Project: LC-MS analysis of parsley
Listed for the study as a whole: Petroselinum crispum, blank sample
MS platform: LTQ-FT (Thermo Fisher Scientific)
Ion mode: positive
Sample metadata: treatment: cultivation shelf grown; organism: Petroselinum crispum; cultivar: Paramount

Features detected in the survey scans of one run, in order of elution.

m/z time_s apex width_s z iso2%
502.6329 5748 2.9e4 19 - -
552.8915 5765 3.7e4 6 - -
552.8559 5769 2.9e4 10 - -
552.8666 5775 3.6e4 27 - -
691.0796 5777 3.6e4 27 - -
519.1989 5777 3.0e4 17 1 -
614.2961 5782 4.6e4 20 - -
614.3253 5786 4.3e4 8 - -
552.8962 5786 3.9e4 8 - -
691.1128 5786 3.6e4 8 - -
326.2113 5788 6.3e4 25 1 -
485.3414 5792 2.9e4 21 1 -
552.8634 5794 3.6e4 8 - -
614.3384 5796 3.7e4 10 - -
327.2713 5815 8.6e4 161 - -
378.2426 5815 6.1e4 21 1 -
614.3216 5815 4.6e4 25 - -
691.1102 5815 3.8e4 29 - -
552.8905 5819 4.1e4 29 - -
552.8724 5823 3.7e4 13 - -
778.4098 5829 4.4e4 18 1 -
667.6068 5829 3.2e4 26 1 -
601.4003 5831 5.9e4 26 1 -
502.6209 5831 3.1e4 29 - -
951.8422 5831 3.0e4 41 1 29
808.4208 5835 7.3e4 26 1 -
614.3123 5835 5.1e4 56 - -
552.8815 5835 4.4e4 27 - -
691.0979 5835 4.4e4 20 - -
555.4198 5837 9.8e4 16 1 10
614.3306 5839 4.8e4 12 - -
691.1211 5839 3.8e4 20 - -
614.3024 5845 4.8e4 18 - -
552.8737 5845 4.2e4 12 - -
489.3727 5845 3.5e4 18 1 -
877.5980 5847 1.0e5 14 1 20
614.3106 5847 5.5e4 12 - -
552.8812 5847 4.9e4 10 - -
471.3622 5847 4.8e4 18 1 -
817.5772 5847 4.5e4 14 1 -
531.3833 5849 1.2e5 18 1 9
389.2474 5849 6.5e4 18 1 -
632.4310 5849 6.0e4 16 1 -
691.0962 5849 4.6e4 12 - -
944.7169 5849 4.5e4 18 1 31
591.4043 5849 2.9e4 14 1 -
502.6198 5849 2.9e4 8 - -
572.4096 5851 3.6e4 18 1 -
552.8935 5855 4.6e4 12 - -
614.3265 5857 5.4e4 12 - -
691.1151 5857 4.1e4 10 - -
502.6330 5857 3.2e4 12 - -
614.3029 5865 4.3e4 23 - -
691.0750 5867 3.6e4 8 - -
552.8735 5876 3.6e4 25 - -
691.0862 5876 3.4e4 25 - -
275.1641 5882 3.9e4 27 1 -
614.3081 5886 4.6e4 13 - -
614.3185 5901 4.6e4 12 - -
691.1067 5901 3.5e4 14 - -
600.4176 5903 5.6e4 18 1 10
552.8809 5903 4.0e4 48 - -
489.2272 5909 8.8e4 17 1 -
527.1834 5909 5.2e4 19 1 -
520.2696 5909 3.0e4 19 1 -
506.2539 5909 3.0e4 17 1 -
614.2856 5911 3.1e4 17 - -
614.2723 5911 3.0e4 10 - -
552.8726 5924 3.6e4 29 - -
612.1812 5932 3.1e4 66 - -
614.3280 5934 4.1e4 8 - -
691.1169 5934 3.5e4 6 - -
552.8966 5934 3.4e4 8 - -
611.1835 5936 4.2e4 70 - -
552.8740 5940 3.9e4 10 - -
691.0878 5940 3.9e4 29 - -
610.1845 5946 1.0e5 91 - -
569.3584 5957 3.7e4 18 1 -
656.5435 5961 2.9e4 15 1 -
269.2091 5963 4.5e4 8 - -
552.8935 5964 6.5e4 11 - -
691.1054 5964 5.7e4 23 - -
233.0445 5964 3.5e4 16 - -
641.5730 5966 9.4e4 32 - -
614.3143 5966 8.0e4 33 - -
614.3256 5966 7.3e4 9 - -
552.8844 5966 7.2e4 28 - -
502.6287 5966 4.2e4 18 - -
789.8311 5966 3.9e4 21 - -
394.9225 5966 3.4e4 11 - -
282.2789 5968 1.1e5 14 1 -
951.8417 5968 1.0e5 30 1 21
369.1695 5968 5.0e4 18 1 -
502.6233 5968 4.8e4 16 - -
442.3342 5968 4.3e4 16 1 -
681.4549 5968 3.1e4 12 1 -
937.8622 5970 1.0e5 24 1 21
599.4094 5970 9.1e4 32 1 -
519.2119 5970 7.9e4 44 1 -
561.1966 5970 6.2e4 38 - -
673.2216 5970 5.7e4 346 - -
653.5718 5970 4.5e4 26 1 -
845.0766 5970 3.6e4 30 - -
518.0909 5970 3.5e4 42 - -
564.7185 5970 3.5e4 28 - -
1353.9931 5970 3.5e4 30 - -
473.3682 5970 3.2e4 9 - -
942.7222 5970 3.0e4 13 - -
614.2969 5971 1.1e5 17 - -
552.8683 5971 1.1e5 7 - -
691.0808 5971 9.5e4 7 - -
644.5914 5971 9.2e4 28 1 -
562.9520 5971 8.9e4 34 - -
517.7184 5971 8.7e4 40 - -
964.8252 5971 8.6e4 40 1 -
516.9748 5971 7.4e4 38 - -
1120.6138 5971 6.6e4 30 - -
560.3231 5971 6.3e4 38 - -
959.6805 5971 6.2e4 40 - -
502.6100 5971 6.1e4 24 - -
612.6471 5971 6.1e4 38 - -
789.8036 5971 5.9e4 20 - -
675.7499 5971 5.6e4 38 - -
1127.6346 5971 5.4e4 20 - -
481.1348 5971 5.1e4 36 - -
394.9097 5971 4.9e4 11 - -
563.8338 5971 4.5e4 34 - -
682.5345 5971 4.4e4 17 1 -
1125.8714 5971 4.4e4 24 - -
921.4360 5971 4.3e4 26 - -
518.8377 5971 4.3e4 40 - -
839.1661 5971 4.2e4 32 - -
372.3290 5971 4.2e4 14 1 -
494.3782 5971 4.1e4 17 1 -
1105.7130 5971 3.8e4 17 - -
610.5688 5971 3.8e4 40 - -
460.7269 5971 3.6e4 20 - -
479.8519 5971 3.5e4 32 - -
480.4925 5971 3.5e4 32 - -
1348.9172 5971 3.3e4 26 - -
1343.8826 5971 3.3e4 26 - -
481.7787 5971 3.2e4 40 - -
966.1198 5971 3.2e4 44 - -
425.2876 5971 3.1e4 20 - -
394.9046 5971 2.9e4 11 - -
560.7595 5971 2.9e4 38 - -
450.5050 5971 2.9e4 38 - -
843.0973 5973 8.3e4 36 - -
962.2458 5973 8.0e4 42 - -
967.4182 5973 7.4e4 40 - -
614.7396 5973 6.9e4 42 - -
1009.8196 5973 6.6e4 17 1 40
562.0730 5973 6.0e4 42 - -
1124.1134 5973 5.8e4 40 - -
747.0902 5973 5.6e4 38 - -
677.0210 5973 5.5e4 44 - -
756.5712 5973 5.5e4 17 1 -
286.2164 5973 5.3e4 19 - -
923.7069 5973 5.1e4 11 1 -
518.4641 5973 5.0e4 44 - -
1122.3605 5973 4.5e4 36 - -
847.0654 5973 4.2e4 38 - -
394.9153 5973 3.9e4 22 - -
846.0699 5973 3.9e4 44 - -
679.5240 5973 3.7e4 17 1 -
751.7711 5973 3.6e4 24 - -
520.7140 5973 3.5e4 36 - -
483.7211 5973 3.5e4 34 - -
666.5818 5973 3.5e4 28 - -
642.5758 5973 3.3e4 30 - -
519.5866 5973 3.2e4 48 2 -
1340.1168 5973 2.8e4 7 1 -
869.7600 5975 1.0e5 24 1 19
282.2790 5975 9.9e4 18 - -
552.8553 5975 8.2e4 9 - -
750.2043 5975 7.2e4 38 - -
748.6439 5975 5.6e4 34 - -
616.5119 5975 5.0e4 26 1 -
502.5959 5975 4.9e4 6 - -
789.7833 5975 4.7e4 13 - -
286.2155 5975 4.5e4 13 - -
1095.9321 5975 4.2e4 15 1 48
941.7173 5975 3.9e4 13 - -
455.2791 5975 3.7e4 30 1 -
394.8996 5975 3.5e4 13 - -
653.5354 5975 3.1e4 36 - -
328.2845 5975 3.1e4 14 - -
559.4521 5975 3.0e4 42 - -
840.1456 5975 3.0e4 30 - -
1027.8316 5975 2.9e4 15 1 -
482.1014 5975 2.9e4 38 - -
442.3349 5975 2.8e4 19 - -
327.2713 5977 7.9e4 26 - -
613.6917 5977 3.9e4 44 - -
801.6578 5977 3.6e4 18 1 -
657.5667 5979 4.9e4 30 - -
1382.1327 5979 3.6e4 17 - -
394.9105 5979 3.4e4 10 - -
372.3291 5979 3.3e4 12 - -
552.8757 5981 7.4e4 20 - -
